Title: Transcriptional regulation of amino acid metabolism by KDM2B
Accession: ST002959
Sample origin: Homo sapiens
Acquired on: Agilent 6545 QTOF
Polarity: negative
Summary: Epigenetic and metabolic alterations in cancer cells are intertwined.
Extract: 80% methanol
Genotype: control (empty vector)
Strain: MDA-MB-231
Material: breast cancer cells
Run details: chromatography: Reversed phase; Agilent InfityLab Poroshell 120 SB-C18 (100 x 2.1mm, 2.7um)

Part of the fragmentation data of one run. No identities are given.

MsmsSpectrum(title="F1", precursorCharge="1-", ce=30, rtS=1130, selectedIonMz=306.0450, peakList=[
    (130.0153, 18),
    (131.0123, 25),
    (174.0244, 83),
    (175.0194, 100),
    (244.0259, 11),
    (262.0380, 18),
    (263.0349, 12),
    (287.0395, 22),
    (288.0336, 68),
    (289.0329, 22)
])

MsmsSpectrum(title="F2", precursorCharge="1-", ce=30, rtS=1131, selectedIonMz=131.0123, peakList=[
    (55.4994, 32),
    (65.5298, 31),
    (70.3718, 100),
    (84.1324, 35),
    (87.4852, 35),
    (99.3442, 31),
    (105.7196, 33),
    (131.0123, 63)
])

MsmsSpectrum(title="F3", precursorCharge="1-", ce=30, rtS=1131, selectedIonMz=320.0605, peakList=[
    (130.0167, 27),
    (131.0123, 41),
    (174.0243, 100),
    (175.0195, 87),
    (188.0392, 52),
    (189.0357, 46),
    (288.0338, 35),
    (301.0521, 35),
    (302.0500, 100),
    (303.0487, 34)
])

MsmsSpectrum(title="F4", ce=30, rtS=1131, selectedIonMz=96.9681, peakList=[
    (71.8905, 2),
    (72.9656, 2),
    (77.9744, 1),
    (78.9574, 100),
    (79.9556, 8)
])

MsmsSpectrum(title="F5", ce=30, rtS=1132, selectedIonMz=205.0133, peakList=[
    (130.0153, 11),
    (131.0123, 26),
    (158.0108, 36),
    (159.0083, 100),
    (160.0135, 1),
    (161.0224, 2),
    (175.0193, 1),
    (205.0131, 2)
])

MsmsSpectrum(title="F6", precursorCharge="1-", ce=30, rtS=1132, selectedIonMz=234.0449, peakList=[
    (87.0051, 23),
    (89.0037, 15),
    (102.0036, 49),
    (102.9997, 100),
    (158.0107, 32),
    (159.0083, 32),
    (188.0394, 58),
    (189.0365, 34),
    (217.0360, 29),
    (234.0441, 42)
])

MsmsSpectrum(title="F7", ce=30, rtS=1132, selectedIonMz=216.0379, peakList=[
    (85.0125, 5),
    (86.0084, 12),
    (87.0051, 4),
    (130.0152, 2),
    (133.0090, 2),
    (143.0350, 8),
    (171.0302, 23),
    (198.0274, 2),
    (199.0249, 7),
    (216.0385, 100)
])

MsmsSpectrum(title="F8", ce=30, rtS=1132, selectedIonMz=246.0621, peakList=[
    (87.0052, 8),
    (115.0190, 10),
    (172.0296, 11),
    (173.0269, 45),
    (200.0248, 17),
    (201.0215, 55),
    (217.0327, 42),
    (218.0304, 35),
    (219.0287, 22),
    (246.0631, 100)
])

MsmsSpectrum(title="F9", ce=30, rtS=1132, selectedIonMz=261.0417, peakList=[
    (129.0198, 26),
    (130.0166, 100),
    (131.0123, 65),
    (216.0357, 3),
    (217.0358, 16),
    (218.0308, 26),
    (219.0265, 4),
    (243.0304, 8),
    (244.0290, 9),
    (261.0435, 9)
])

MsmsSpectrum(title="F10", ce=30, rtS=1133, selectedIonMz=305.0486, peakList=[
    (130.0154, 15),
    (131.0121, 12),
    (173.0271, 39),
    (174.0222, 100),
    (175.0193, 48),
    (244.0291, 10),
    (261.0439, 12),
    (262.0383, 16),
    (287.0395, 54),
    (288.0341, 42)
])

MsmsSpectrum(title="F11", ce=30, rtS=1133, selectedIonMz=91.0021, peakList=[
    (72.3342, 100),
    (75.9083, 93)
])

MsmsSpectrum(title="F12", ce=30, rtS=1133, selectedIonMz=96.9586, peakList=[
    (71.2946, 1),
    (78.9574, 47),
    (79.9556, 5),
    (96.9584, 100)
])

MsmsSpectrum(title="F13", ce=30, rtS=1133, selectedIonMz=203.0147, peakList=[
    (129.0198, 8),
    (130.0166, 20),
    (148.0261, 1),
    (156.0187, 1),
    (157.0152, 35),
    (158.0108, 100),
    (160.0267, 2),
    (173.0270, 1),
    (174.0241, 2)
])

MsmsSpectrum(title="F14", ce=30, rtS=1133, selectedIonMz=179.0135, peakList=[
    (78.9581, 3),
    (92.9938, 4),
    (103.0007, 7),
    (130.9952, 3),
    (132.0121, 42),
    (133.0075, 100),
    (134.8748, 6),
    (134.9863, 9),
    (150.9522, 13),
    (179.0132, 8)
])

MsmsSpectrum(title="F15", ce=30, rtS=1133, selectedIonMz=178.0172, peakList=[
    (92.9945, 17),
    (103.0007, 5),
    (113.0008, 11),
    (131.0156, 16),
    (132.0119, 100),
    (133.0087, 80),
    (134.0261, 5),
    (134.9863, 9),
    (150.9525, 18),
    (178.0177, 11)
])

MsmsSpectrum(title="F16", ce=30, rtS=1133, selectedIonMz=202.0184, peakList=[
    (113.9513, 3),
    (115.9301, 5),
    (116.9381, 4),
    (129.0198, 19),
    (130.0171, 3),
    (131.0124, 4),
    (156.0188, 11),
    (157.0152, 100),
    (157.9395, 4),
    (173.0270, 3)
])

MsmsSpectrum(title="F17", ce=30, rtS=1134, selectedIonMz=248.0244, peakList=[
    (131.0122, 15),
    (173.0271, 20),
    (174.0243, 82),
    (175.0193, 61),
    (201.0216, 19),
    (202.0197, 100),
    (203.0148, 67),
    (217.0331, 20),
    (218.0312, 61),
    (219.0265, 42)
])

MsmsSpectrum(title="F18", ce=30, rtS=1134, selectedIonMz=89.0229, peakList=[
    (71.4622, 23),
    (83.9870, 8),
    (85.5511, 8),
    (89.0233, 100)
])

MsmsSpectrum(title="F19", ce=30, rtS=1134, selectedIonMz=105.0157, peakList=[
    (53.0835, 29),
    (71.2952, 100),
    (84.2497, 37),
    (90.1647, 32)
])

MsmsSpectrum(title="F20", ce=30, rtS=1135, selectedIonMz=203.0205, peakList=[
    (129.0199, 9),
    (130.0166, 21),
    (131.0123, 1),
    (156.0178, 1),
    (157.0152, 37),
    (158.0108, 100),
    (160.0271, 2),
    (173.0269, 1),
    (174.0240, 2)
])

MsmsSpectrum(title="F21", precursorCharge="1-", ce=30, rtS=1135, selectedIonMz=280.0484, peakList=[
    (130.0166, 57),
    (131.0122, 100),
    (137.0004, 11),
    (148.0262, 47),
    (149.0234, 65),
    (217.0359, 16),
    (218.0308, 76),
    (219.0256, 57),
    (233.0431, 22),
    (244.0293, 12)
])

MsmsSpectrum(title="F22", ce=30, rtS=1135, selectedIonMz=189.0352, peakList=[
    (57.9968, 43),
    (58.9931, 100),
    (100.9516, 41),
    (101.9508, 71),
    (104.0196, 38),
    (132.0136, 15),
    (144.0150, 22),
    (144.9424, 13),
    (145.9406, 29),
    (159.0065, 12)
])

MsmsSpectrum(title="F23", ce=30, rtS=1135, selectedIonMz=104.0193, peakList=[
    (58.9098, 86),
    (64.0947, 92),
    (68.9839, 100)
])

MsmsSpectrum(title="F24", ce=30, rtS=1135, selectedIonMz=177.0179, peakList=[
    (78.9574, 17),
    (92.9948, 52),
    (113.0006, 49),
    (130.0167, 14),
    (131.0140, 66),
    (132.0121, 100),
    (132.9887, 16),
    (147.9630, 13),
    (148.9651, 13),
    (177.0177, 32)
])

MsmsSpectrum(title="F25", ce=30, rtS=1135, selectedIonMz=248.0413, peakList=[
    (130.0163, 14),
    (131.0123, 14),
    (174.0242, 75),
    (175.0192, 54),
    (202.0196, 100),
    (203.0146, 70),
    (217.0326, 18),
    (218.0309, 68),
    (219.0267, 42),
    (220.0285, 12)
])

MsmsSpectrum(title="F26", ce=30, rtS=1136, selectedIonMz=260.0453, peakList=[
    (128.0235, 5),
    (129.0198, 58),
    (130.0167, 100),
    (131.0123, 28),
    (216.0385, 9),
    (217.0327, 28),
    (218.0308, 10),
    (242.0346, 6),
    (243.0306, 14),
    (260.0464, 7)
])

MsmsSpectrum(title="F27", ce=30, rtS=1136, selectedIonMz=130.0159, peakList=[
    (71.2827, 100),
    (81.1321, 48),
    (130.0167, 72)
])

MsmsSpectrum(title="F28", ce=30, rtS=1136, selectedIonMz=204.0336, peakList=[
    (129.0199, 4),
    (130.0166, 23),
    (131.0123, 21),
    (157.0152, 12),
    (158.0108, 100),
    (159.0082, 92),
    (160.0267, 2),
    (161.0224, 2),
    (174.0243, 2),
    (175.0189, 2)
])

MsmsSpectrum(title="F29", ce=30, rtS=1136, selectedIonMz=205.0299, peakList=[
    (130.0165, 11),
    (131.0122, 25),
    (149.0235, 1),
    (158.0107, 34),
    (159.0082, 100),
    (160.0134, 1),
    (161.0220, 2),
    (175.0190, 2)
])

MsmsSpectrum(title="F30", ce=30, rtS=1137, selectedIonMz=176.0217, peakList=[
    (78.9574, 3),
    (92.9947, 4),
    (113.0008, 4),
    (118.9648, 13),
    (130.0167, 4),
    (131.0151, 5),
    (146.9592, 100),
    (147.9628, 7),
    (160.9755, 8),
    (176.0206, 4)
])
